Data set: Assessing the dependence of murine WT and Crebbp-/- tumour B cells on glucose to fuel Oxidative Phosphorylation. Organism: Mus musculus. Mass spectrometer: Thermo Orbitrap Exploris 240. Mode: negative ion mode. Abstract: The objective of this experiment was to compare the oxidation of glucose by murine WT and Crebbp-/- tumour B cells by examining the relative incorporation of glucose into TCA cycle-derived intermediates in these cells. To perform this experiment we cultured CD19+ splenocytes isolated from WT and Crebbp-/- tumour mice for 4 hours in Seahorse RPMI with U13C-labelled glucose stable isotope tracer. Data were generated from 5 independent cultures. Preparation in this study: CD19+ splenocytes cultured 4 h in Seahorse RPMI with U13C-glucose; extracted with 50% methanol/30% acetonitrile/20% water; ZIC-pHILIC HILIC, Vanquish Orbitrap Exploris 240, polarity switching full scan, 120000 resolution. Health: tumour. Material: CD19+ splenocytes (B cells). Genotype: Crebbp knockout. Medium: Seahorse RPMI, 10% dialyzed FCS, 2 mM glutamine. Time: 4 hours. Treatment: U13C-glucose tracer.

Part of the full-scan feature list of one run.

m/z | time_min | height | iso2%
631.697 | 15.49 | 4.9e4 | -
832.577 | 15.49 | 4.4e4 | -
673.687 | 15.49 | 3.8e4 | -
628.691 | 15.49 | 3.8e4 | -
586.702 | 15.50 | 2.0e5 | -
564.720 | 15.50 | 1.9e5 | -
304.870 | 15.50 | 1.4e5 | -
708.640 | 15.50 | 1.1e5 | -
626.695 | 15.50 | 7.6e4 | -
506.754 | 15.50 | 7.2e4 | -
588.700 | 15.50 | 7.1e4 | -
710.638 | 15.50 | 5.5e4 | -
395.807 | 15.50 | 5.1e4 | -
537.755 | 15.50 | 4.3e4 | -
487.777 | 15.50 | 4.3e4 | -
770.640 | 15.50 | 4.1e4 | -
206.918 | 15.50 | 3.9e4 | -
672.682 | 15.50 | 3.9e4 | -
464.764 | 15.52 | 5.7e5 | 27
200.942 | 15.52 | 4.5e5 | -
156.952 | 15.52 | 3.9e5 | -
384.816 | 15.52 | 1.4e5 | -
404.826 | 15.52 | 1.2e5 | -
648.703 | 15.52 | 9.3e4 | -
830.579 | 15.52 | 9.2e4 | -
322.842 | 15.52 | 8.2e4 | -
282.888 | 15.52 | 6.0e4 | -
550.744 | 15.52 | 5.7e4 | -
689.661 | 15.52 | 5.1e4 | -
748.658 | 15.52 | 4.4e4 | -
224.883 | 15.52 | 4.1e4 | -
398.792 | 15.53 | 5.2e5 | -
520.730 | 15.53 | 1.6e5 | -
156.914 | 15.53 | 1.5e5 | -
400.790 | 15.53 | 1.5e5 | -
846.553 | 15.53 | 1.0e5 | -
686.659 | 15.53 | 9.2e4 | -
172.917 | 15.53 | 8.4e4 | -
666.675 | 15.53 | 6.7e4 | -
808.596 | 15.53 | 6.4e4 | -
522.728 | 15.53 | 5.9e4 | -
642.669 | 15.53 | 5.6e4 | -
848.551 | 15.53 | 5.6e4 | -
472.751 | 15.53 | 5.6e4 | -
538.702 | 15.53 | 5.5e4 | -
360.836 | 15.53 | 4.8e4 | -
196.906 | 15.53 | 4.6e4 | -
473.750 | 15.53 | 4.3e4 | -
665.676 | 15.53 | 4.1e4 | -
194.908 | 15.55 | 3.4e5 | -
442.782 | 15.55 | 1.9e5 | -
74.968 | 15.55 | 1.8e5 | -
602.676 | 15.55 | 1.7e5 | -
119.002 | 15.55 | 1.3e5 | -
172.926 | 15.55 | 1.1e5 | -
260.906 | 15.55 | 8.9e4 | -
626.720 | 15.55 | 6.4e4 | -
161.957 | 15.55 | 6.1e4 | -
824.571 | 15.55 | 6.0e4 | -
786.614 | 15.55 | 5.5e4 | -
177.931 | 15.55 | 5.5e4 | -
444.780 | 15.55 | 5.4e4 | -
86.985 | 15.55 | 4.7e4 | -
240.857 | 15.55 | 4.4e4 | -
238.898 | 15.55 | 4.4e4 | -
688.657 | 15.55 | 3.9e4 | -
545.742 | 15.55 | 3.9e4 | -
358.799 | 15.56 | 8.0e5 | -
480.738 | 15.56 | 4.8e5 | 35
320.844 | 15.56 | 3.7e5 | -
458.756 | 15.56 | 1.9e5 | -
216.916 | 15.56 | 1.6e5 | -
141.974 | 15.56 | 1.4e5 | -
130.975 | 15.56 | 1.0e5 | -
582.692 | 15.56 | 8.9e4 | -
504.782 | 15.56 | 8.4e4 | -
802.588 | 15.56 | 7.7e4 | -
862.526 | 15.56 | 6.7e4 | -
254.872 | 15.56 | 6.2e4 | -
742.586 | 15.56 | 5.4e4 | -
569.703 | 15.56 | 5.3e4 | -
511.738 | 15.56 | 5.1e4 | -
553.729 | 15.56 | 5.0e4 | -
604.706 | 15.56 | 5.0e4 | -
115.004 | 15.56 | 5.0e4 | -
562.715 | 15.56 | 4.7e4 | -
726.613 | 15.56 | 4.5e4 | -
653.685 | 15.56 | 4.3e4 | -
611.694 | 15.56 | 4.1e4 | -
842.543 | 15.56 | 4.0e4 | -
596.719 | 15.56 | 3.9e4 | -
292.828 | 15.58 | 5.1e5 | -
336.818 | 15.58 | 4.2e5 | -
414.766 | 15.58 | 3.3e5 | -
360.797 | 15.58 | 2.6e5 | -
420.800 | 15.58 | 1.9e5 | -
436.774 | 15.58 | 1.5e5 | -
618.650 | 15.58 | 1.2e5 | -
596.668 | 15.58 | 1.2e5 | -
338.815 | 15.58 | 1.1e5 | -
